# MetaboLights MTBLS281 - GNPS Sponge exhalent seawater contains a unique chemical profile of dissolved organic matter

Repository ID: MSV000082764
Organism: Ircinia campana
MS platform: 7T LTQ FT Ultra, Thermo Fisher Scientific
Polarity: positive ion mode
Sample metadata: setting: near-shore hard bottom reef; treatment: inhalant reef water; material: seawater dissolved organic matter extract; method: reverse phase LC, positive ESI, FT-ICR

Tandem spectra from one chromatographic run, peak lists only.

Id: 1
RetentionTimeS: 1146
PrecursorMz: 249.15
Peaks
m=231.0159 i=100
m=189.0709 i=13
m=203.1001 i=11
m=193.0039 i=7
m=185.1854 i=5
m=221.1204 i=5
m=207.2575 i=4
m=213.1677 i=3
m=231.9980 i=3
m=175.1634 i=3
m=163.0627 i=3
m=161.2059 i=2
m=119.0686 i=2
m=94.9565 i=2
m=233.9864 i=2
m=217.0475 i=2
m=190.1080 i=2
m=205.0428 i=2
m=148.0484 i=2
m=137.1707 i=2
m=204.2574 i=1
m=158.8267 i=1
m=177.1167 i=1
m=167.1170 i=1
m=222.2189 i=1
m=153.1878 i=1
END

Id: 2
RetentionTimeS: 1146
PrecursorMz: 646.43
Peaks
m=629.1972 i=100
m=628.1624 i=44
m=585.1699 i=15
m=637.2480 i=13
m=601.1176 i=12
m=501.2884 i=9
m=518.2798 i=9
m=600.3031 i=9
m=560.2320 i=9
m=434.9417 i=9
m=565.0399 i=8
m=520.2499 i=8
m=588.4046 i=8
m=582.1801 i=8
m=583.8899 i=7
m=377.3392 i=7
m=611.2530 i=7
m=609.9694 i=6
m=574.1254 i=6
m=534.0519 i=6
m=443.9056 i=6
m=603.1670 i=5
m=424.4065 i=5
m=616.8169 i=5
m=482.0192 i=5
m=352.3247 i=5
m=387.3848 i=5
m=484.8969 i=4
m=432.3064 i=4
m=379.2505 i=4
m=204.9878 i=4
m=519.3944 i=4
m=439.1475 i=4
m=541.0563 i=4
m=415.3062 i=4
m=497.1878 i=4
END

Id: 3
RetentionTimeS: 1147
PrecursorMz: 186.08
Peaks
m=167.9449 i=100
m=143.9886 i=21
m=126.0469 i=21
m=127.0054 i=12
m=140.1058 i=8
m=138.0324 i=8
m=142.0387 i=4
m=111.9396 i=4
m=115.9712 i=4
m=156.1247 i=4
m=158.0347 i=3
m=59.9628 i=3
m=87.9880 i=3
m=87.0484 i=2
m=70.0746 i=2
m=171.0777 i=2
m=116.9514 i=2
m=150.1987 i=2
m=98.0865 i=2
m=168.8549 i=1
m=98.9306 i=1
m=100.0387 i=1
END

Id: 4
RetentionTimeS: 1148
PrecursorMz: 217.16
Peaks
m=175.0005 i=100
m=199.1013 i=80
m=161.0012 i=75
m=189.0142 i=59
m=173.1256 i=23
m=147.0292 i=19
m=159.1267 i=18
m=157.0012 i=15
m=170.9668 i=15
m=119.1148 i=15
m=200.0380 i=11
m=148.9625 i=11
m=133.1249 i=10
m=145.0485 i=8
m=180.9561 i=7
m=154.9655 i=6
m=157.9097 i=5
m=189.9331 i=5
m=80.9287 i=4
m=109.1006 i=4
m=136.9917 i=4
m=143.1732 i=4
m=176.1291 i=3
m=188.2401 i=3
m=144.0654 i=3
m=171.9931 i=2
m=121.0180 i=2
m=166.9828 i=2
m=82.9561 i=2
m=127.9562 i=1
m=196.0787 i=1
m=119.9614 i=1
m=148.0802 i=1
m=184.7934 i=1
m=113.9460 i=1
END

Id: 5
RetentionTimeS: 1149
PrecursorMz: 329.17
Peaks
m=311.1423 i=100
m=283.1120 i=21
m=293.1975 i=15
m=217.2645 i=9
m=311.9547 i=9
m=285.2374 i=8
m=271.0567 i=8
m=273.2400 i=7
m=297.2093 i=7
m=287.2666 i=6
m=301.0609 i=6
m=285.9487 i=6
m=284.0154 i=5
m=241.2213 i=4
m=209.1372 i=4
m=174.9607 i=4
m=149.1045 i=4
m=163.1805 i=4
m=245.1709 i=4
m=254.9812 i=4
m=199.1895 i=4
m=189.1896 i=3
m=201.1636 i=3
m=235.1750 i=3
m=243.1100 i=3
m=191.1866 i=3
m=231.0946 i=3
m=218.1979 i=3
m=159.1330 i=2
m=229.1447 i=2
m=185.2200 i=2
m=161.1274 i=2
m=269.1526 i=2
m=158.1391 i=2
m=257.0797 i=2
m=270.0013 i=2
END

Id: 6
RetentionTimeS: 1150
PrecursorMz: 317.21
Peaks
m=299.0619 i=100
m=271.1317 i=25
m=281.3169 i=16
m=257.2018 i=12
m=189.2152 i=10
m=239.0623 i=7
m=263.3251 i=6
m=243.1154 i=6
m=201.1052 i=5
m=253.2452 i=4
m=289.1628 i=4
m=273.1953 i=4
m=161.1170 i=4
m=259.3195 i=4
m=215.0855 i=4
m=187.1093 i=4
m=173.0506 i=4
m=299.7585 i=3
m=235.1150 i=3
m=229.0580 i=3
m=175.1777 i=3
m=280.8071 i=3
m=217.1414 i=3
m=134.8327 i=3
m=147.1173 i=3
m=209.1093 i=2
m=275.1984 i=2
m=255.1032 i=2
m=190.1142 i=2
m=223.1564 i=2
m=193.0751 i=2
m=211.1675 i=2
m=203.1819 i=2
m=261.1649 i=2
m=218.9812 i=2
m=247.2643 i=2
END

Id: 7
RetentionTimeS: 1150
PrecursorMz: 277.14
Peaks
m=259.0782 i=100
m=231.0473 i=16
m=217.1009 i=12
m=235.1230 i=10
m=202.9851 i=10
m=249.1339 i=8
m=260.0344 i=7
m=240.9537 i=6
m=220.9199 i=5
m=219.1593 i=5
m=149.0776 i=5
m=135.0399 i=4
m=215.1750 i=3
m=175.1062 i=3
m=191.1836 i=3
m=262.1472 i=3
m=204.9077 i=3
m=233.1774 i=3
m=258.2375 i=2
m=245.0946 i=2
m=171.1055 i=2
m=137.0423 i=2
m=161.0641 i=2
m=199.0282 i=2
m=181.2111 i=2
m=193.1799 i=2
m=141.0519 i=2
m=187.1699 i=2
m=196.8700 i=2
m=236.1529 i=2
m=189.0119 i=2
m=159.0103 i=1
m=121.1527 i=1
m=246.8033 i=1
m=185.0987 i=1
m=234.2558 i=1
END

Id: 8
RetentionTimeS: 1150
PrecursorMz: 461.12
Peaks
m=443.1473 i=100
m=415.0042 i=27
m=442.1871 i=23
m=425.0462 i=21
m=293.1167 i=14
m=397.1200 i=13
m=315.0769 i=12
m=401.1224 i=9
m=416.1537 i=8
m=332.9888 i=6
m=387.2233 i=5
m=400.1907 i=5
m=444.1737 i=5
m=334.2498 i=5
m=407.1223 i=4
m=361.2008 i=4
m=383.2129 i=4
m=424.0271 i=4
m=147.0713 i=3
m=297.1501 i=3
m=177.0117 i=3
m=403.1864 i=3
m=261.1548 i=3
m=426.1400 i=3
m=414.2068 i=3
m=433.7048 i=3
m=378.0934 i=2
m=206.9998 i=2
m=285.2953 i=2
m=417.1905 i=2
m=319.1671 i=2
m=184.9798 i=2
m=398.1517 i=2
m=419.1711 i=2
m=363.0937 i=2
m=359.9380 i=2
END

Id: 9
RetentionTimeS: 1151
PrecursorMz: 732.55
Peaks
m=713.8582 i=100
m=727.0728 i=89
m=714.4302 i=86
m=688.1839 i=78
m=657.2023 i=76
m=681.2551 i=65
m=696.1902 i=64
m=644.0920 i=56
m=628.3117 i=55
m=227.0774 i=55
m=694.1057 i=54
m=715.0941 i=53
m=305.2187 i=49
m=654.0021 i=47
m=561.3917 i=41
m=634.4951 i=38
m=526.4025 i=33
m=597.3372 i=29
m=651.0694 i=27
m=383.2454 i=27
m=560.1989 i=26
m=463.1458 i=24
m=652.2828 i=23
m=653.1705 i=19
m=391.8401 i=19
m=696.8294 i=17
m=702.3735 i=17
m=507.2760 i=17
m=693.0378 i=17
m=638.7912 i=16
m=229.1154 i=15
m=353.1982 i=15
m=686.8062 i=13
m=601.2019 i=13
m=399.4520 i=11
m=386.2197 i=11
END

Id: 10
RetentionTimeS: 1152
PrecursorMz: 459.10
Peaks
m=441.1272 i=100
m=276.9011 i=37
m=283.1312 i=36
m=423.2203 i=30
m=440.2150 i=23
m=395.2083 i=15
m=237.1729 i=14
m=413.3811 i=14
m=265.1861 i=11
m=295.2121 i=11
m=331.0413 i=9
m=397.2938 i=9
m=414.1841 i=8
m=301.2939 i=8
m=422.2131 i=8
m=159.1708 i=7
m=412.0916 i=6
m=313.2906 i=6
m=271.1334 i=6
m=157.1723 i=6
m=394.6515 i=6
m=396.1226 i=5
m=427.0741 i=5
m=442.2014 i=5
m=444.1357 i=5
m=410.7591 i=5
m=249.2255 i=5
m=405.1027 i=4
m=286.9939 i=4
m=220.9842 i=4
m=175.2053 i=4
m=267.2567 i=4
m=349.1871 i=4
m=284.1209 i=4
m=299.1725 i=4
m=276.2126 i=4
END

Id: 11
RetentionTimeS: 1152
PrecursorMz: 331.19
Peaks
m=313.1078 i=100
m=285.0962 i=23
m=295.1205 i=19
m=267.0723 i=8
m=271.2181 i=7
m=287.1438 i=6
m=288.8862 i=4
m=177.1203 i=4
m=303.3051 i=4
m=257.2983 i=4
m=245.1170 i=4
m=231.2361 i=4
m=299.0089 i=4
m=205.0068 i=3
m=273.1234 i=3
m=286.3229 i=3
m=158.9967 i=3
m=187.1903 i=3
m=255.0120 i=2
m=217.1583 i=2
m=199.1053 i=2
m=233.2346 i=2
m=275.1938 i=2
m=314.1784 i=2
m=212.9095 i=2
m=222.0573 i=2
m=283.1216 i=2
m=248.2638 i=2
m=204.1708 i=2
m=203.0801 i=2
m=243.9390 i=2
m=249.1774 i=2
m=151.0301 i=1
m=247.1184 i=1
m=288.0640 i=1
m=193.0980 i=1
END

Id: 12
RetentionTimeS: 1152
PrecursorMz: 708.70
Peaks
m=691.3658 i=100
m=690.1084 i=59
m=673.1193 i=37
m=672.1385 i=34
m=636.1597 i=30
m=596.0715 i=26
m=485.7035 i=24
m=535.3770 i=24
m=623.3304 i=20
m=519.3261 i=20
m=690.8492 i=19
m=664.0648 i=18
m=626.4005 i=18
m=683.3483 i=17
m=611.1481 i=17
m=397.1557 i=16
m=646.3271 i=15
m=676.1783 i=14
m=626.9564 i=13
m=692.1597 i=12
m=617.5046 i=12
m=665.5305 i=11
m=618.2496 i=11
m=424.0073 i=10
m=347.1531 i=10
m=689.5855 i=10
m=562.2966 i=8
m=343.2418 i=8
m=635.3320 i=8
m=575.2883 i=7
m=625.7780 i=7
m=581.1135 i=6
m=565.3906 i=6
m=661.9708 i=6
m=504.1143 i=5
m=453.2010 i=4
END

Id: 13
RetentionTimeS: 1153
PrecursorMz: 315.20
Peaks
m=297.0697 i=100
m=241.2086 i=21
m=269.0656 i=20
m=279.2283 i=19
m=255.1509 i=11
m=283.2054 i=11
m=287.2654 i=9
m=227.1038 i=8
m=230.9290 i=7
m=211.0511 i=6
m=189.1823 i=6
m=256.9850 i=5
m=253.1685 i=5
m=271.0335 i=5
m=299.9636 i=4
m=251.1972 i=4
m=259.0278 i=4
m=205.0359 i=3
m=242.2770 i=3
m=187.0843 i=3
m=173.0094 i=3
m=199.0852 i=3
m=298.1788 i=3
m=260.9865 i=3
m=215.1248 i=3
m=171.0301 i=3
m=270.0088 i=3
m=239.2653 i=2
m=272.0813 i=2
m=307.2213 i=2
m=221.0358 i=2
m=212.9454 i=2
m=203.1317 i=2
m=185.1672 i=2
m=273.2032 i=2
m=129.1050 i=2
END

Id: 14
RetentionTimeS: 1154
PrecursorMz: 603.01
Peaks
m=585.0987 i=100
m=566.6348 i=48
m=567.2383 i=47
m=584.1176 i=32
m=557.1892 i=30
m=475.1349 i=22
m=542.9237 i=22
m=523.5315 i=20
m=539.2871 i=16
m=283.0312 i=16
m=541.3222 i=15
m=438.7707 i=14
m=575.3223 i=12
m=559.2114 i=12
m=464.2167 i=11
m=549.1843 i=11
m=594.0035 i=10
m=586.3634 i=10
m=538.6533 i=9
m=356.3183 i=9
m=295.1118 i=9
m=250.1685 i=9
m=478.8681 i=8
m=540.2689 i=8
m=293.1569 i=7
m=474.0501 i=7
m=476.1197 i=7
m=352.9935 i=7
m=441.3921 i=7
m=326.9124 i=6
m=566.1230 i=6
m=394.9624 i=6
m=494.9918 i=5
m=362.0909 i=5
m=446.2047 i=5
m=225.1702 i=5
END

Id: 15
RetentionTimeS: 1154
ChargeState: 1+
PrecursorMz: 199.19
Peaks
m=180.9980 i=100
m=171.0431 i=21
m=157.0261 i=19
m=97.8959 i=17
m=83.0287 i=16
m=153.0213 i=15
m=142.9942 i=11
m=182.1173 i=9
m=106.9803 i=9
m=83.9728 i=9
m=97.0495 i=8
m=162.9591 i=8
m=111.0911 i=7
m=81.0275 i=7
m=108.0936 i=6
m=86.0965 i=5
m=158.1671 i=5
m=129.0721 i=5
m=155.0940 i=5
m=121.9903 i=5
m=156.1501 i=5
m=158.9521 i=4
m=153.9865 i=4
m=96.1328 i=4
m=139.0674 i=4
m=81.8953 i=4
m=100.1345 i=4
m=131.0561 i=3
m=140.1279 i=3
m=112.9273 i=3
m=72.0692 i=3
m=151.1434 i=2
m=69.0652 i=2
m=167.1228 i=2
m=115.0637 i=2
m=119.0707 i=2
END

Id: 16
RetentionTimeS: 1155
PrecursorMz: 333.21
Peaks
m=315.1238 i=100
m=287.0939 i=21
m=297.2093 i=17
m=273.1075 i=7
m=269.0820 i=6
m=189.0894 i=4
m=301.1647 i=4
m=231.1187 i=4
m=277.2646 i=4
m=171.0353 i=3
m=279.2015 i=3
m=289.1276 i=3
m=275.0995 i=3
m=271.1457 i=3
m=233.0084 i=3
m=255.2826 i=3
m=259.1496 i=3
m=316.2978 i=3
m=249.0013 i=3
m=241.1039 i=2
m=239.1044 i=2
m=251.2758 i=2
m=177.0892 i=2
m=290.0570 i=2
m=163.1991 i=2
m=187.0834 i=2
m=194.9830 i=2
m=315.6878 i=2
m=226.9376 i=2
m=205.0426 i=2
m=121.0283 i=2
m=291.1925 i=1
m=199.2190 i=1
m=261.0671 i=1
m=221.1181 i=1
m=246.8844 i=1
END

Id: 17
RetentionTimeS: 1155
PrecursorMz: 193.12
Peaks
m=136.9409 i=100
m=175.1055 i=30
m=109.1028 i=11
m=151.0719 i=10
m=165.1442 i=10
m=151.8198 i=6
m=56.9210 i=5
m=110.9638 i=4
m=147.0935 i=4
m=118.9511 i=3
m=175.9088 i=3
m=133.1244 i=3
m=134.0639 i=3
m=135.0849 i=3
m=163.2074 i=2
m=149.0432 i=2
m=177.9949 i=2
m=106.9847 i=2
m=122.1063 i=1
m=120.9895 i=1
m=120.0308 i=1
END

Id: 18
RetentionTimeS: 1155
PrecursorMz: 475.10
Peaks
m=457.0208 i=100
m=456.1741 i=22
m=439.2127 i=15
m=429.1523 i=6
m=430.1202 i=6
m=347.1448 i=5
m=411.2321 i=5
m=447.1556 i=4
m=438.2646 i=4
m=443.2146 i=3
m=304.8607 i=3
m=351.3440 i=3
m=421.1154 i=2
m=259.2375 i=2
m=428.3384 i=2
m=431.2606 i=2
m=412.2594 i=2
m=293.1203 i=2
m=328.6777 i=2
m=393.0199 i=2
m=413.2530 i=2
m=419.1447 i=2
m=348.1370 i=2
m=377.8513 i=1
m=311.1962 i=1
m=343.3620 i=1
m=217.0600 i=1
m=363.1211 i=1
m=246.1393 i=1
m=233.0324 i=1
m=415.0959 i=1
m=464.6711 i=1
m=384.9978 i=1
m=417.1858 i=1
m=414.1461 i=1
m=346.0404 i=1
END

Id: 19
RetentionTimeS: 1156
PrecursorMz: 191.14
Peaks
m=172.9843 i=100
m=120.8881 i=74
m=149.8723 i=46
m=133.0728 i=33
m=163.1887 i=33
m=135.0839 i=31
m=80.9270 i=28
m=130.9989 i=25
m=106.9676 i=20
m=147.0043 i=18
m=149.1766 i=17
m=145.0689 i=13
m=174.0206 i=11
m=108.9289 i=9
m=104.9455 i=9
m=97.0359 i=7
m=122.9881 i=6
m=68.9632 i=6
m=154.8449 i=5
m=94.8824 i=5
m=117.0710 i=4
m=148.0839 i=4
m=176.1644 i=4
m=93.0599 i=4
m=124.0657 i=3
m=156.0778 i=3
m=158.1190 i=3
m=110.1199 i=2
m=85.0302 i=2
m=82.9862 i=2
m=111.0911 i=2
m=90.9222 i=1
m=129.0536 i=1
m=100.9599 i=1
m=118.8706 i=1
m=103.0236 i=1
END

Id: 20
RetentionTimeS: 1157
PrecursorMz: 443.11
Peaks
m=425.1055 i=100
m=397.2616 i=24
m=424.0750 i=23
m=315.1763 i=14
m=407.2060 i=14
m=398.2493 i=14
m=379.0159 i=13
m=382.2744 i=10
m=297.1534 i=9
m=381.3156 i=9
m=399.3052 i=7
m=316.1857 i=6
m=406.3730 i=6
m=411.0954 i=5
m=204.9688 i=4
m=221.9725 i=4
m=301.2007 i=4
m=351.0792 i=4
m=283.9616 i=4
m=211.0760 i=4
m=342.6826 i=3
m=410.2375 i=3
m=261.1135 i=3
m=415.4913 i=3
m=361.0631 i=3
m=251.0447 i=3
m=327.1972 i=3
m=426.0582 i=3
m=306.0438 i=3
m=269.3140 i=2
m=418.1182 i=2
m=201.1216 i=2
m=389.1409 i=2
m=378.2550 i=2
m=296.1621 i=2
m=240.1283 i=2
END

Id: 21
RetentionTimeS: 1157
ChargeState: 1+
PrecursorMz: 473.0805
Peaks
m=455.1679 i=100
m=315.1200 i=70
m=454.0453 i=42
m=427.1848 i=40
m=297.2254 i=16
m=408.7539 i=15
m=249.0089 i=15
m=444.8025 i=13
m=436.9926 i=12
m=345.1215 i=11
m=436.1713 i=11
m=299.1001 i=11
m=327.2091 i=10
m=445.3379 i=8
m=369.1151 i=8
m=428.4253 i=8
m=395.1646 i=7
m=430.2491 i=7
m=413.3599 i=7
m=183.2165 i=6
m=431.3619 i=6
m=410.3539 i=6
m=437.5130 i=6
m=441.1809 i=6
m=291.1980 i=6
m=285.1021 i=5
m=385.2833 i=5
m=412.3538 i=5
m=325.3714 i=5
m=367.2936 i=5
m=298.1580 i=4
m=248.1405 i=4
m=346.0171 i=4
m=384.3881 i=4
m=398.3022 i=4
m=456.2546 i=4
END

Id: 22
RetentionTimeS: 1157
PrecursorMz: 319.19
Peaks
m=301.0365 i=100
m=273.1707 i=21
m=283.2465 i=15
m=255.1443 i=9
m=259.1411 i=8
m=261.1901 i=5
m=277.0243 i=5
m=199.1100 i=5
m=275.0623 i=5
m=191.0941 i=4
m=245.1354 i=3
m=149.0862 i=3
m=237.1263 i=3
m=257.1616 i=3
m=239.0897 i=3
m=192.0840 i=3
m=291.1606 i=3
m=197.0391 i=3
m=219.0296 i=3
m=213.1122 i=3
m=203.0548 i=2
m=286.9897 i=2
m=173.0665 i=2
m=159.1400 i=2
m=276.1366 i=2
m=201.0476 i=2
m=217.1446 i=2
m=163.0529 i=2
m=209.0497 i=2
m=304.3015 i=2
m=243.1457 i=2
m=278.1011 i=2
m=147.1447 i=2
m=232.1625 i=2
m=274.1906 i=2
m=289.7475 i=2
END

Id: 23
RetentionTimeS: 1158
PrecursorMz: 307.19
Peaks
m=289.0806 i=100
m=271.0317 i=16
m=260.9907 i=14
m=219.0806 i=11
m=247.0730 i=5
m=279.1494 i=5
m=290.0539 i=4
m=194.9942 i=3
m=263.1716 i=3
m=233.1845 i=3
m=288.1134 i=3
m=193.0600 i=3
m=221.1733 i=3
m=206.9949 i=2
m=227.0818 i=2
m=231.2202 i=2
m=249.1255 i=2
m=231.9579 i=2
m=245.2533 i=2
m=262.2091 i=2
m=286.2949 i=2
m=205.0177 i=2
m=133.1474 i=2
m=280.1327 i=2
m=265.2183 i=2
m=215.1820 i=2
m=272.1348 i=2
m=179.1444 i=2
m=276.8197 i=2
m=235.2381 i=1
m=211.0950 i=1
m=197.1517 i=1
m=203.2117 i=1
m=176.2151 i=1
m=145.0545 i=1
m=251.1998 i=1
END

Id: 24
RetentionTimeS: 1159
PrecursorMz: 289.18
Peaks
m=271.1179 i=100
m=243.1176 i=18
m=229.1360 i=11
m=253.0797 i=10
m=261.1913 i=10
m=247.1502 i=9
m=211.2386 i=7
m=272.0200 i=6
m=245.2125 i=6
m=158.9613 i=5
m=164.8904 i=5
m=174.9169 i=4
m=233.1734 i=4
m=197.0918 i=4
m=191.0544 i=4
m=205.0559 i=4
m=226.8179 i=3
m=133.1526 i=3
m=151.1120 i=3
m=231.0658 i=3
m=274.1974 i=3
m=203.0789 i=3
m=218.9732 i=2
m=161.0006 i=2
m=235.1697 i=2
m=257.1489 i=2
m=171.1189 i=2
m=214.9487 i=2
m=144.9444 i=2
m=230.2527 i=2
m=247.9146 i=2
m=241.1371 i=2
m=272.8136 i=2
m=152.9795 i=2
m=217.1039 i=1
m=118.9896 i=1
END

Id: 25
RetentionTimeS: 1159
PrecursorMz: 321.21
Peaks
m=303.0553 i=100
m=293.1611 i=21
m=285.2374 i=17
m=261.1146 i=7
m=247.0875 i=7
m=304.3480 i=6
m=194.0813 i=5
m=242.9942 i=5
m=277.2935 i=4
m=190.8370 i=4
m=276.2546 i=4
m=257.0492 i=4
m=303.7070 i=4
m=229.2392 i=4
m=259.0791 i=3
m=165.0559 i=3
m=239.2074 i=3
m=263.2153 i=3
m=197.0635 i=3
m=155.1795 i=3
m=279.2091 i=2
m=152.8238 i=2
m=221.0039 i=2
m=205.2340 i=2
m=225.1155 i=2
m=179.0933 i=2
m=232.9359 i=2
m=286.1770 i=2
m=206.7872 i=2
m=289.1041 i=2
m=183.0580 i=1
m=213.2503 i=1
m=267.1615 i=1
m=278.2507 i=1
m=237.2694 i=1
m=167.0574 i=1
END

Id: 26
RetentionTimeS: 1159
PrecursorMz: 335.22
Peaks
m=317.1316 i=100
m=289.1110 i=16
m=299.1423 i=14
m=275.1960 i=6
m=271.2444 i=4
m=247.1191 i=4
m=273.1355 i=4
m=307.2066 i=4
m=281.0648 i=4
m=291.1444 i=4
m=279.2974 i=3
m=207.0710 i=3
m=261.2131 i=3
m=277.2438 i=3
m=263.1335 i=3
m=318.1748 i=3
m=245.0688 i=3
m=235.1407 i=2
m=191.0109 i=2
m=183.0134 i=2
m=302.8211 i=2
m=213.1531 i=2
m=180.9239 i=2
m=228.9932 i=2
m=209.2019 i=2
m=257.0278 i=2
m=150.9031 i=2
m=158.0354 i=2
m=230.8930 i=1
m=295.1353 i=1
m=161.0373 i=1
m=253.2707 i=1
m=276.0594 i=1
m=211.0471 i=1
m=290.2800 i=1
m=302.0869 i=1
END

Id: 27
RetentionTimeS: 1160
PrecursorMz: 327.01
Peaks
m=250.8840 i=100
m=309.1234 i=76
m=174.8640 i=27
m=308.1903 i=17
m=291.2135 i=15
m=281.1388 i=12
m=310.0597 i=9
m=269.1671 i=8
m=270.1732 i=6
m=267.1521 i=5
m=253.3005 i=5
m=299.1329 i=5
m=209.2203 i=4
m=205.2129 i=3
m=237.1463 i=3
m=247.1272 i=3
m=249.2440 i=3
m=255.1274 i=3
m=259.2079 i=3
m=224.9709 i=3
m=285.2433 i=2
m=271.0952 i=2
m=137.1157 i=2
m=179.0650 i=2
m=215.1757 i=2
m=243.1678 i=2
m=229.0378 i=2
m=214.1609 i=2
m=278.9937 i=2
m=273.1237 i=2
m=98.9033 i=2
m=219.1880 i=2
m=188.0860 i=2
m=254.0777 i=2
m=297.1606 i=2
m=260.9312 i=2
END

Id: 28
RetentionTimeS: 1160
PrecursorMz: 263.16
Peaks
m=245.0212 i=100
m=217.0674 i=18
m=203.0830 i=17
m=221.2336 i=13
m=235.0816 i=9
m=246.1228 i=9
m=219.0767 i=9
m=204.0836 i=8
m=207.0872 i=7
m=227.1688 i=6
m=201.0703 i=6
m=231.0657 i=5
m=220.0200 i=4
m=150.9287 i=4
m=218.0878 i=4
m=212.9305 i=3
m=161.0251 i=3
m=244.2363 i=3
m=189.2013 i=3
m=185.2389 i=2
m=173.1244 i=2
m=104.9659 i=2
m=121.0284 i=2
m=125.0494 i=2
m=195.1359 i=2
m=138.8520 i=2
m=176.2089 i=2
m=123.9517 i=2
m=193.1949 i=2
m=175.1482 i=2
m=169.0611 i=1
m=165.1492 i=1
m=192.2348 i=1
m=242.1168 i=1
m=174.0027 i=1
m=236.2386 i=1
END

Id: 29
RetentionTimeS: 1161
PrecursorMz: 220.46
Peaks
m=202.0520 i=100
m=203.0586 i=74
m=192.0529 i=37
m=178.1632 i=31
m=179.0656 i=27
m=204.1441 i=23
m=175.9836 i=19
m=177.1462 i=16
m=193.1897 i=16
m=175.0963 i=14
m=205.2382 i=14
m=161.9939 i=14
m=173.8278 i=12
m=149.1781 i=11
m=164.0252 i=10
m=159.9865 i=10
m=134.9930 i=9
m=121.0567 i=8
m=165.0133 i=8
m=138.9499 i=6
m=109.8583 i=5
m=151.1135 i=4
m=123.0313 i=4
m=163.0058 i=3
m=136.0752 i=3
m=147.1028 i=3
m=118.8618 i=3
m=94.0911 i=2
m=167.0284 i=2
m=98.0672 i=2
m=188.9555 i=2
m=145.9282 i=2
m=169.9563 i=2
m=133.9535 i=2
m=149.9994 i=2
m=137.9543 i=2
END

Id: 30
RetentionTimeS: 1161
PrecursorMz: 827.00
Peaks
m=808.9371 i=100
m=790.7458 i=33
m=564.2794 i=30
m=691.4186 i=30
m=735.3835 i=30
m=726.3774 i=26
m=565.3203 i=22
m=745.0723 i=22
m=781.4730 i=19
m=285.1498 i=17
m=754.9511 i=16
m=745.5737 i=14
m=446.4567 i=14
m=529.1627 i=14
m=727.5002 i=10
m=782.1955 i=8
m=294.1972 i=8
m=328.3713 i=6
m=416.2065 i=6
m=479.0359 i=4
m=768.9167 i=2
m=746.3334 i=2
END

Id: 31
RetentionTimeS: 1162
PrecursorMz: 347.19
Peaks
m=329.0380 i=100
m=301.0750 i=27
m=287.1525 i=17
m=311.2159 i=16
m=319.2535 i=9
m=302.0312 i=7
m=217.0452 i=5
m=330.2919 i=5
m=305.1720 i=4
m=273.2519 i=4
m=219.1086 i=4
m=283.1224 i=4
m=267.0546 i=4
m=178.9787 i=3
m=285.2688 i=3
m=243.1194 i=3
m=149.0917 i=3
m=315.3252 i=3
m=257.1675 i=3
m=328.3205 i=3
m=164.9823 i=3
m=265.1976 i=3
m=177.0055 i=2
m=193.0942 i=2
m=255.1411 i=2
m=245.1169 i=2
m=222.8870 i=2
m=291.0341 i=2
m=303.2699 i=2
m=187.0148 i=2
m=303.9744 i=2
m=199.1359 i=2
m=220.2341 i=2
m=191.1730 i=2
m=289.2574 i=2
m=229.2146 i=2
END

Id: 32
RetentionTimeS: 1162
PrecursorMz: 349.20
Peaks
m=331.1203 i=100
m=303.0558 i=21
m=313.1119 i=14
m=289.0509 i=8
m=305.0680 i=5
m=321.2619 i=4
m=285.3143 i=4
m=331.9953 i=4
m=275.0419 i=4
m=316.9091 i=4
m=304.2734 i=4
m=245.1198 i=3
m=287.1711 i=3
m=272.9794 i=3
m=190.9561 i=3
m=271.2174 i=2
m=301.2516 i=2
m=306.9973 i=2
m=221.1176 i=2
m=263.1191 i=2
m=250.8033 i=2
m=261.1607 i=2
m=269.2468 i=1
m=219.0207 i=1
m=330.1304 i=1
m=247.2919 i=1
m=185.2171 i=1
m=237.1640 i=1
m=205.0939 i=1
m=204.1477 i=1
m=293.1701 i=1
m=295.1447 i=1
m=235.2550 i=1
m=215.1278 i=1
m=217.2625 i=1
m=233.0253 i=1
END

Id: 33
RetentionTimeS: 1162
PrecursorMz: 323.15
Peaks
m=305.0924 i=100
m=251.1010 i=28
m=277.0551 i=18
m=262.9842 i=15
m=287.1906 i=14
m=279.0334 i=11
m=281.1746 i=8
m=295.1774 i=7
m=291.1484 i=7
m=223.1639 i=5
m=245.0042 i=5
m=306.0769 i=5
m=259.2686 i=5
m=243.0535 i=3
m=262.2092 i=3
m=304.1052 i=3
m=139.0814 i=3
m=179.1031 i=3
m=312.0495 i=3
m=261.2393 i=3
m=171.0986 i=3
m=278.1417 i=3
m=192.0474 i=3
m=196.0433 i=2
m=269.2513 i=2
m=245.7560 i=2
m=217.0972 i=2
m=285.1120 i=2
m=207.0845 i=2
m=214.8837 i=2
m=253.9868 i=2
m=273.2689 i=2
m=189.1327 i=2
m=249.1884 i=2
m=193.0414 i=2
m=226.9021 i=2
END

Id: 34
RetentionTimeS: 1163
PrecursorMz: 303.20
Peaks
m=285.1220 i=100
m=267.1171 i=14
m=257.2007 i=13
m=243.2563 i=11
m=275.0744 i=10
m=215.1282 i=6
m=273.2990 i=6
m=229.0824 i=5
m=239.1955 i=5
m=231.0301 i=5
m=260.0966 i=4
m=244.9608 i=4
m=175.0571 i=4
m=219.0378 i=4
m=247.1800 i=3
m=233.1953 i=3
m=268.1768 i=3
m=189.1307 i=3
m=221.0807 i=3
m=185.0292 i=3
m=244.1015 i=3
m=261.2472 i=3
m=286.1266 i=3
m=249.2036 i=3
m=225.1668 i=3
m=159.0439 i=2
m=217.1995 i=2
m=211.0748 i=2
m=207.0792 i=2
m=175.8276 i=2
m=165.0649 i=2
m=241.2689 i=2
m=143.1901 i=2
m=144.9554 i=2
m=271.2556 i=2
m=134.8992 i=2
END

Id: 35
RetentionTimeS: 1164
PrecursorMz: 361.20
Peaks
m=343.0826 i=100
m=315.1259 i=18
m=325.2118 i=16
m=216.2028 i=14
m=191.2347 i=13
m=301.0853 i=10
m=234.1048 i=8
m=317.0601 i=7
m=297.2996 i=7
m=344.0266 i=7
m=329.1090 i=6
m=287.0797 i=6
m=333.1010 i=6
m=342.1022 i=5
m=279.0212 i=5
m=163.0793 i=4
m=319.2142 i=4
m=331.9532 i=4
m=326.3121 i=4
m=273.1280 i=4
m=267.1614 i=4
m=283.0240 i=4
m=298.0989 i=3
m=229.1268 i=3
m=302.0474 i=3
m=269.1033 i=3
m=334.1839 i=3
m=324.2420 i=3
m=253.2437 i=3
m=217.0194 i=3
m=215.0394 i=3
m=317.9257 i=3
m=230.1897 i=3
m=200.2058 i=3
m=228.1346 i=3
m=187.8624 i=3
END

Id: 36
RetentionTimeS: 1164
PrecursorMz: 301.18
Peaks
m=283.1025 i=100
m=241.1315 i=13
m=264.9286 i=13
m=255.0712 i=12
m=259.1398 i=11
m=273.2610 i=10
m=227.2187 i=8
m=243.2616 i=8
m=237.1282 i=8
m=245.0445 i=7
m=257.2144 i=5
m=212.9857 i=5
m=217.2689 i=4
m=258.0905 i=4
m=112.8677 i=3
m=282.2390 i=3
m=286.2486 i=3
m=199.2464 i=3
m=221.1243 i=3
m=242.2066 i=3
m=231.0588 i=3
m=229.0491 i=3
m=177.0972 i=2
m=161.1032 i=2
m=219.0094 i=2
m=211.2315 i=2
m=157.0743 i=2
m=232.9930 i=2
m=187.9453 i=2
m=269.2619 i=2
m=238.1892 i=2
m=180.0703 i=2
m=250.8207 i=2
m=195.1885 i=2
m=175.1895 i=2
m=284.1433 i=2
END

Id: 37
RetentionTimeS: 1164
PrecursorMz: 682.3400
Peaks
m=664.2002 i=100
m=651.1799 i=31
m=646.5943 i=23
m=634.3882 i=22
m=636.0171 i=21
m=555.4136 i=18
m=423.0765 i=18
m=637.2352 i=17
m=207.1644 i=16
m=628.1378 i=15
m=665.0886 i=15
m=299.2469 i=15
m=315.1774 i=15
m=626.0875 i=14
m=392.2549 i=14
m=620.3981 i=12
m=582.8394 i=12
m=647.3356 i=11
m=472.7715 i=11
m=526.4064 i=10
m=411.2001 i=10
m=499.1558 i=10
m=536.7321 i=10
m=596.3383 i=9
m=426.2810 i=9
m=627.4180 i=9
m=504.1148 i=9
m=619.2504 i=8
m=554.6126 i=8
m=462.8314 i=7
m=243.2110 i=7
m=603.7474 i=7
m=622.8844 i=6
m=211.1933 i=6
m=491.2760 i=6
m=610.5275 i=6
END

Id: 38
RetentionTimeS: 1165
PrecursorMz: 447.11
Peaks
m=429.1528 i=100
m=432.1445 i=38
m=428.1585 i=34
m=401.1178 i=22
m=411.1848 i=18
m=410.4185 i=16
m=403.2356 i=14
m=319.2496 i=14
m=431.2774 i=13
m=433.2075 i=12
m=430.1283 i=11
m=416.7148 i=8
m=418.2330 i=8
m=400.1777 i=7
m=383.0483 i=7
m=417.2439 i=6
m=335.1084 i=5
m=213.0852 i=4
m=195.1510 i=3
m=342.1057 i=3
m=367.1683 i=3
m=385.0958 i=3
m=326.0513 i=3
m=387.0483 i=3
m=369.1114 i=3
m=309.2017 i=3
m=389.1511 i=3
m=244.2794 i=3
m=415.2308 i=3
m=298.3101 i=3
m=370.0092 i=3
m=245.2914 i=3
m=371.1345 i=2
m=289.1708 i=2
m=362.3921 i=2
m=357.0988 i=2
END

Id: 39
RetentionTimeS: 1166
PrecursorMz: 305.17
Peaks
m=287.0909 i=100
m=269.0974 i=13
m=259.3112 i=12
m=247.1667 i=8
m=241.0696 i=7
m=288.0901 i=7
m=260.8311 i=6
m=263.2086 i=5
m=187.0805 i=5
m=286.0161 i=5
m=249.0670 i=4
m=277.1645 i=4
m=231.1076 i=3
m=215.0148 i=3
m=245.0496 i=3
m=243.2176 i=3
m=273.2093 i=3
m=284.2068 i=2
m=217.1527 i=2
m=205.1095 i=2
m=199.1959 i=2
m=165.0114 i=2
m=161.2049 i=2
m=260.2076 i=2
m=178.1175 i=2
m=174.9282 i=2
m=276.2984 i=2
m=220.1375 i=2
m=206.9219 i=2
m=258.1588 i=2
m=177.0186 i=2
m=182.9352 i=2
m=237.2279 i=2
m=153.0761 i=2
m=107.1140 i=2
m=239.2002 i=2
END

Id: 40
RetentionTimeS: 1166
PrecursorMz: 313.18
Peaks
m=295.0645 i=100
m=229.0366 i=67
m=267.1171 i=33
m=253.0661 i=27
m=285.2012 i=14
m=296.1709 i=11
m=271.1731 i=11
m=277.0918 i=10
m=257.0997 i=9
m=241.1133 i=9
m=214.9789 i=9
m=212.9987 i=7
m=171.1426 i=6
m=238.9624 i=6
m=237.2216 i=4
m=231.2691 i=4
m=251.2121 i=4
m=263.0905 i=3
m=164.9890 i=3
m=201.0493 i=3
m=153.1010 i=3
m=194.9405 i=2
m=268.1422 i=2
m=197.1289 i=2
m=173.0100 i=2
m=255.1534 i=2
m=233.2724 i=2
m=233.8532 i=2
m=161.1825 i=2
m=232.1234 i=2
m=238.1440 i=2
m=166.9676 i=2
m=105.0614 i=2
m=122.9264 i=2
m=198.9886 i=2
m=211.0878 i=2
END
